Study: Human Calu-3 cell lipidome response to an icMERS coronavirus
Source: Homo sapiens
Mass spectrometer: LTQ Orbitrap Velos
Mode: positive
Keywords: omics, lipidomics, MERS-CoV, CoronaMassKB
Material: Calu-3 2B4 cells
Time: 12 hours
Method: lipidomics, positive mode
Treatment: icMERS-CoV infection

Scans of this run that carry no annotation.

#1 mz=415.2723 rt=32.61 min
(171.0057,6) | (172.0086,5) | (189.0159,15) | (190.0194,11)
(301.1410,26) | (302.1445,63) | (303.1471,24) | (415.2724,100)

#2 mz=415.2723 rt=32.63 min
(153.0597,7) | (172.0586,6) | (175.1782,5) | (191.1152,8)
(209.0820,6) | (225.2115,7) | (229.2145,18) | (257.1519,7)
(267.1346,6) | (271.2452,6) | (301.1171,59) | (302.2686,100)
(303.2640,58) | (304.2796,6) | (327.3008,12) | (330.1223,8)
(356.3802,10) | (358.3935,7) | (371.2063,6) | (377.4444,6)
(387.4201,9) | (397.4048,86) | (398.4178,20) | (405.8171,6)

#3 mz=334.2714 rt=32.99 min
(73.0189,6) | (132.0152,8) | (136.0074,6) | (175.1731,14)
(197.1790,4) | (207.1623,7) | (225.0940,8) | (240.3035,9)
(248.2513,7) | (249.9873,17) | (259.2764,4) | (261.1033,5)
(275.2005,7) | (278.2494,8) | (281.1226,8) | (288.3094,10)
(293.3203,11) | (296.1509,6) | (301.2828,4) | (306.2801,11)
(316.3403,100) | (317.3068,62)

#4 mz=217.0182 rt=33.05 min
(155.1080,64) | (157.1528,63) | (158.0463,16) | (161.1651,5)
(173.0895,83) | (175.2034,10) | (182.1192,7) | (189.1912,6)
(199.1285,100)

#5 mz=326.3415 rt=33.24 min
(97.0299,5) | (137.1421,5) | (228.2617,12) | (249.1524,6)
(250.9781,25) | (266.0505,6) | (267.2215,100) | (284.3268,11)
(308.2469,20) | (309.3137,6)

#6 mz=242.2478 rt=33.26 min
(88.0645,14) | (102.0756,9) | (110.1012,13) | (112.1093,8)
(117.1122,15) | (125.0102,12) | (126.1283,13) | (127.9381,6)
(144.9777,6) | (153.1733,8) | (157.0685,12) | (161.1676,18)
(166.1996,7) | (182.0838,19) | (182.9578,9) | (184.2128,11)
(187.2060,11) | (188.2038,22) | (190.0683,5) | (196.1973,4)
(197.1745,21) | (199.1646,4) | (206.1825,7) | (212.2664,18)
(215.1446,7) | (224.2471,85) | (225.1638,100)

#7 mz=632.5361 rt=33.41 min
(476.5042,16) | (477.4630,22) | (478.5598,7) | (518.4493,19)
(519.4454,100) | (520.4487,67) | (521.4976,4)

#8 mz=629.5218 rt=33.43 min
(363.2692,5) | (431.3557,6) | (475.4564,13) | (476.4509,17)
(517.4666,27) | (518.4426,100) | (543.4990,6)

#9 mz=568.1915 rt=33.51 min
(371.2040,47) | (519.1871,100) | (549.5542,5) | (550.5374,14)
(551.5005,10)

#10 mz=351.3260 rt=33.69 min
(95.0854,21) | (97.1010,13) | (109.1010,36) | (111.1168,15)
(113.0597,13) | (123.1167,37) | (128.9539,9) | (137.1326,45)
(141.0911,21) | (151.1481,13) | (165.1275,10) | (165.1636,14)
(179.1435,11) | (179.1793,14) | (183.1382,58) | (193.1587,8)
(197.1539,14) | (207.1742,12) | (211.1694,9) | (221.1895,10)
(235.2063,8) | (249.2218,9) | (263.2366,8) | (315.3052,13)
(316.3075,13) | (333.3150,50) | (334.3184,13) | (351.3228,100)

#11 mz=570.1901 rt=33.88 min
(371.1484,11) | (373.1038,19) | (509.3732,5) | (511.5205,5)
(521.1720,100) | (534.8192,5) | (551.5883,6) | (552.6990,14)
(553.4572,25) | (561.9100,7)

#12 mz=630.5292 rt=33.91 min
(144.9997,1) | (204.8148,1) | (269.8539,1) | (375.0305,1)
(401.2284,1) | (431.3373,1) | (432.3402,4) | (433.3457,3)
(447.2847,1) | (475.4003,3) | (476.4043,7) | (477.4078,4)
(486.4332,1) | (518.4033,15) | (519.4065,18) | (545.4703,2)
(576.5118,1) | (616.5027,1) | (630.5292,100)

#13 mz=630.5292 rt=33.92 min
(431.5031,6) | (432.3851,5) | (433.4291,10) | (518.4938,89)
(519.5352,100) | (520.5589,14) | (544.5859,5) | (545.6418,9)
(613.6265,6)

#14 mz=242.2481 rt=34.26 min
(101.1329,4) | (111.0983,5) | (133.0784,7) | (134.9514,4)
(143.1631,5) | (156.0111,5) | (158.1372,7) | (158.9532,7)
(182.1201,31) | (186.1309,21) | (189.1697,8) | (200.1969,9)
(206.9933,20) | (224.2552,78) | (225.1473,100) | (226.1230,12)
(242.2458,50)

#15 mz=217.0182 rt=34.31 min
(98.0985,5) | (111.0547,11) | (115.0371,6) | (129.0941,9)
(129.9373,7) | (133.1728,5) | (155.0165,68) | (156.0968,5)
(157.1407,54) | (158.0581,4) | (161.1614,14) | (172.9196,63)
(185.0591,4) | (188.9728,5) | (199.1548,100)

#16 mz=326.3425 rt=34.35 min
(111.1182,4) | (137.0671,5) | (175.0275,5) | (194.1794,5)
(196.2370,5) | (238.0880,6) | (241.2108,5) | (242.2443,8)
(251.0103,60) | (266.1004,7) | (267.0786,15) | (270.3080,12)
(281.8165,6) | (289.3437,6) | (291.2946,53) | (308.2515,48)
(309.2958,100)

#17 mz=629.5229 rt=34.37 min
(363.2744,2) | (431.3370,19) | (461.3350,3) | (475.3999,8)
(487.3994,3) | (517.3976,36) | (543.4617,8) | (614.5002,2)
(629.5226,100)

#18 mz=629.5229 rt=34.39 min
(431.3488,22) | (461.3615,5) | (475.4352,5) | (487.4280,8)
(517.4120,100) | (543.4716,16)

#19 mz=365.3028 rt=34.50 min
(123.1525,7) | (125.0242,5) | (165.1247,4) | (181.1059,4)
(207.1138,9) | (211.2499,5) | (221.2676,6) | (235.1787,8)
(263.1744,5) | (291.3120,8) | (293.1934,4) | (305.3479,11)
(319.3359,6) | (321.3069,7) | (324.3280,5) | (329.3460,9)
(333.2217,5) | (347.3093,100)

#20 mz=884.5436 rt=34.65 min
(194.0663,7) | (199.0731,11) | (227.1650,35) | (255.1969,51)
(270.7851,5) | (283.2230,4) | (434.2636,7) | (551.6401,5)
(584.8331,6) | (607.3003,9) | (620.6753,12) | (623.4203,9)
(624.5926,14) | (626.5905,7) | (642.7460,10) | (747.3348,6)
(768.8142,7) | (797.5882,100) | (799.5319,27) | (824.7255,13)
(825.7147,11) | (826.8541,8) | (848.2572,7) | (849.9495,13)
(853.5642,8) | (854.5259,15) | (866.7854,46) | (867.6669,17)

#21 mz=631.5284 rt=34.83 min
(363.2747,2) | (364.2783,2) | (431.3369,7) | (432.3401,17)
(433.3429,5) | (462.3379,2) | (475.3995,6) | (476.4030,18)
(477.4054,4) | (488.4027,2) | (517.3979,8) | (518.4009,36)
(519.4039,13) | (544.4655,9) | (545.4689,3) | (558.4811,2)
(615.5043,3) | (631.5303,100)

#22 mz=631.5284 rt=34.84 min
(431.4301,8) | (432.3960,18) | (433.4016,5) | (462.4149,5)
(476.4886,6) | (488.4861,7) | (517.6152,29) | (518.4928,100)
(519.4405,34) | (544.5345,15) | (545.5386,6)

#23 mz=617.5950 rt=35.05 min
(320.2790,100) | (505.5079,8) | (559.5209,6) | (599.4920,10)
(600.5805,6)

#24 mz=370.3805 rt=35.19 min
(323.3439,4) | (329.0975,7) | (334.3413,5) | (352.3336,100)
(353.2894,10) | (355.0879,21)

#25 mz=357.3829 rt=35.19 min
(128.9537,34) | (156.1746,51) | (157.8660,21) | (184.2065,100)
(212.2361,69) | (213.2402,39) | (240.2681,38) | (241.2716,43)
(268.9961,35) | (287.0069,75) | (338.3767,29) | (339.3446,54)
(339.3747,34)

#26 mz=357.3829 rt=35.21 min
(171.1875,5) | (177.0317,7) | (197.0621,7) | (212.1893,6)
(225.1027,13) | (235.2582,7) | (240.2629,5) | (247.1992,11)
(249.1207,6) | (266.9599,5) | (268.0293,10) | (269.3351,17)
(270.0655,6) | (273.2363,17) | (274.2298,5) | (275.1698,15)
(281.2498,12) | (283.2730,11) | (287.0029,23) | (297.2176,15)
(299.0941,6) | (309.0366,8) | (314.1391,6) | (315.2530,13)
(327.1982,10) | (327.9345,16) | (339.3962,100) | (340.3889,91)

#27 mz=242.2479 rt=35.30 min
(88.0748,6) | (102.0472,14) | (114.0113,17) | (117.9804,5)
(130.0624,7) | (154.1878,7) | (161.2051,4) | (165.1903,6)
(168.9556,7) | (183.1139,35) | (184.0750,12) | (185.1676,10)
(195.0884,13) | (199.9929,19) | (207.2086,12) | (224.1983,100)
(225.1956,65) | (226.2049,10)

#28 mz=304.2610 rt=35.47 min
(134.0261,18) | (141.1037,20) | (164.8928,28) | (174.0419,16)
(182.0210,24) | (185.1861,17) | (187.1234,14) | (189.0430,19)
(199.1246,43) | (201.1758,20) | (204.0995,12) | (205.0725,18)
(210.1281,11) | (213.0512,14) | (215.1670,22) | (234.0905,13)
(240.9207,18) | (246.0080,23) | (247.0703,15) | (248.1946,17)
(258.2335,36) | (262.8522,29) | (269.1312,17) | (276.0421,16)
(284.8587,30) | (286.2193,33) | (287.2774,100) | (288.0694,28)

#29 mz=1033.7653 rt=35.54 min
(284.0895,22) | (395.2430,23) | (493.4926,28) | (673.2427,14)
(781.7484,15) | (790.9138,8) | (801.6144,14) | (812.0694,23)
(860.5159,35) | (875.5256,38) | (887.5872,13) | (905.6446,33)
(910.9194,22) | (911.6345,12) | (913.5843,100) | (914.7334,33)
(946.7706,26) | (948.6849,63) | (958.0584,13) | (973.5233,25)
(974.7167,11) | (975.4628,17) | (976.4091,54) | (989.7644,20)
(991.5018,13) | (998.9344,17) | (1012.8120,16) | (1025.4402,41)

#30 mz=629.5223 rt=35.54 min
(363.2735,6) | (364.2777,3) | (431.3366,27) | (432.3404,41)
(462.3387,6) | (475.3994,21) | (476.4024,18) | (487.3961,4)
(488.4005,7) | (501.4145,3) | (517.3975,36) | (518.4005,79)
(543.4606,4) | (544.4641,19) | (556.4630,3) | (557.4729,5)
(558.4839,3) | (615.4960,6) | (629.5215,100)

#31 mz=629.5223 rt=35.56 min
(431.4468,8) | (432.4102,17) | (462.3851,5) | (475.4337,7)
(476.5137,7) | (488.4908,6) | (517.4414,27) | (518.4705,100)
(519.3832,13) | (543.6233,4) | (544.5175,14) | (612.6356,4)
(613.5406,8)

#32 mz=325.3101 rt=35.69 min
(95.0853,13) | (97.1010,9) | (109.1011,10) | (123.1169,7)
(253.2526,17) | (271.2632,94) | (325.3074,100)

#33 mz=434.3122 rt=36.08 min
(98.9839,100) | (105.0699,21) | (117.9703,9) | (124.1370,8)
(128.9536,22) | (176.8747,8) | (208.9530,15) | (210.9500,33)
(212.9477,13) | (262.8523,9) | (413.7087,12) | (428.0783,8)

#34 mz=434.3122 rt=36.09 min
(105.0879,7) | (171.1205,11) | (181.1451,6) | (211.0203,10)
(230.9365,6) | (240.9612,11) | (276.1441,13) | (296.3363,15)
(302.1758,6) | (311.2362,32) | (320.9117,18) | (321.8737,11)
(322.9158,45) | (324.0177,12) | (325.0135,17) | (346.3503,6)
(364.2510,10) | (374.1998,8) | (375.4602,16) | (376.3476,12)
(377.3763,13) | (388.6983,7) | (391.0860,10) | (398.3764,6)
(399.3780,8) | (415.4349,6) | (416.3863,100) | (417.3161,57)

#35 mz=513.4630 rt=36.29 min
(297.2157,5) | (325.1587,5) | (339.3194,4) | (385.2634,5)
(402.2375,7) | (428.2970,8) | (441.4582,11) | (453.4883,4)
(458.4318,100) | (485.8546,5) | (494.8820,15) | (495.5849,36)
(496.4112,22) | (505.0233,6)

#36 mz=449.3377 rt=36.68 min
(239.1559,5) | (241.1109,4) | (263.0964,4) | (335.3224,6)
(364.3282,6) | (365.1670,10) | (389.4736,13) | (391.4669,8)
(393.2605,31) | (405.3591,4) | (407.4403,6) | (419.4137,9)
(431.4482,100) | (432.4841,24) | (433.2266,14)

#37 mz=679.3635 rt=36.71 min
(184.1096,35) | (205.0588,26) | (241.1795,15) | (245.1104,18)
(277.0899,20) | (279.2421,14) | (316.8638,15) | (381.3227,22)
(405.4325,15) | (419.3005,12) | (518.4871,21) | (535.1723,10)
(577.7087,17) | (584.6442,23) | (589.6796,18) | (594.2767,52)
(603.3542,12) | (607.0976,19) | (616.2880,10) | (617.7116,48)
(621.3865,45) | (623.5278,54) | (643.5981,95) | (644.7695,13)
(656.8083,34) | (660.7272,28) | (661.6926,52) | (662.6653,100)

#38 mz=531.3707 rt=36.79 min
(128.9356,13) | (221.1990,8) | (233.0743,8) | (239.0569,6)
(252.0996,7) | (273.2778,10) | (323.1210,8) | (339.3886,7)
(349.3245,11) | (377.3069,8) | (431.3617,14) | (442.7739,7)
(445.6565,11) | (447.0267,13) | (449.4639,6) | (457.3547,10)
(458.3777,7) | (459.5305,25) | (471.2402,28) | (475.3877,8)
(476.5754,7) | (477.4301,14) | (484.3746,6) | (485.5142,10)
(488.4506,42) | (496.5462,17) | (513.2789,100) | (514.4904,29)

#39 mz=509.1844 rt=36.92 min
(223.0468,17) | (224.0293,4) | (279.1447,11) | (397.1498,5)
(453.2234,100) | (454.1547,53)

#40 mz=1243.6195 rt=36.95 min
(621.4340,41) | (622.3474,100) | (623.3495,76) | (1212.9635,6)

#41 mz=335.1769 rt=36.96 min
(213.1536,7) | (215.2151,6) | (223.0415,18) | (243.1689,40)
(271.2159,31) | (277.1347,12) | (279.0981,100) | (281.1662,9)
(317.2459,5)

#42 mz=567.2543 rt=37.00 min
(159.0805,8) | (160.0840,9) | (214.1682,4) | (215.1436,22)
(216.1465,21) | (217.1498,13) | (223.0522,37) | (224.0555,29)
(225.0572,12) | (271.2057,17) | (272.2091,27) | (273.2129,24)
(279.1151,22) | (280.1179,31) | (281.1214,21) | (335.1792,7)
(336.1824,13) | (337.1818,10) | (377.0915,29) | (378.0953,38)
(379.0967,9) | (399.0630,7) | (454.1259,26) | (455.1291,42)
(510.1880,31) | (511.1922,100) | (567.2542,75)

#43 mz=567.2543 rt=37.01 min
(335.1563,4) | (336.1978,7) | (337.1814,7) | (455.1599,5)
(510.2891,31) | (511.2321,100)

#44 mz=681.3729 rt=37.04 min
(583.5571,7) | (621.3832,100) | (622.4251,43) | (623.5059,4)
(662.6337,4) | (663.7231,13) | (673.1497,5)

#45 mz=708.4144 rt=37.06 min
(177.1955,4) | (184.0734,100) | (185.0772,14) | (222.8435,6)
(307.9989,4) | (318.0542,5) | (333.2235,4) | (387.6538,5)
(504.4346,5) | (509.1907,12) | (528.6043,5) | (561.2903,5)
(570.0366,5) | (581.4221,5) | (621.3143,20) | (645.0930,5)

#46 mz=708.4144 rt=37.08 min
(183.9603,27) | (607.6661,6) | (621.3898,100) | (622.7229,10)
(647.5180,5) | (648.8435,9) | (690.6221,14) | (691.5083,20)

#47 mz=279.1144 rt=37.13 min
(148.9661,4) | (159.0502,4) | (187.1187,8) | (193.0172,5)
(205.0250,15) | (215.0978,41) | (223.0475,100) | (225.0833,4)
(261.2321,6)

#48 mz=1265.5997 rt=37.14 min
(643.3636,64) | (644.3492,100) | (645.3492,61)

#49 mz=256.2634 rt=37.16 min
(88.0981,18) | (89.0563,5) | (99.0125,6) | (102.0924,15)
(116.0673,6) | (124.1406,5) | (137.0753,6) | (156.1265,10)
(167.1601,7) | (179.0678,16) | (185.2051,5) | (197.2017,8)
(200.2047,11) | (214.1687,7) | (238.2150,62) | (239.2279,100)
(241.1736,4)

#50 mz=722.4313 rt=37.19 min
(184.0374,64) | (284.3476,6) | (341.2489,9) | (409.3538,7)
(410.3208,11) | (450.5016,11) | (454.3739,13) | (463.4380,6)
(468.4244,28) | (478.4354,13) | (496.4446,57) | (503.4173,11)
(581.7111,9) | (582.5538,8) | (597.6141,6) | (598.6490,6)
(607.6956,11) | (621.3965,36) | (622.5190,38) | (623.4086,100)
(624.5698,16) | (663.5646,7) | (666.5471,6) | (678.3768,7)
(687.6945,9) | (694.6920,10) | (704.7089,49) | (705.6038,48)

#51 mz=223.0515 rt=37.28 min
(143.0745,8) | (147.0533,4) | (149.0867,4) | (157.0349,9)
(159.0989,35) | (177.1521,4) | (179.0098,4) | (183.0817,14)
(187.1307,6) | (205.0613,100) | (206.0315,7) | (206.9412,8)
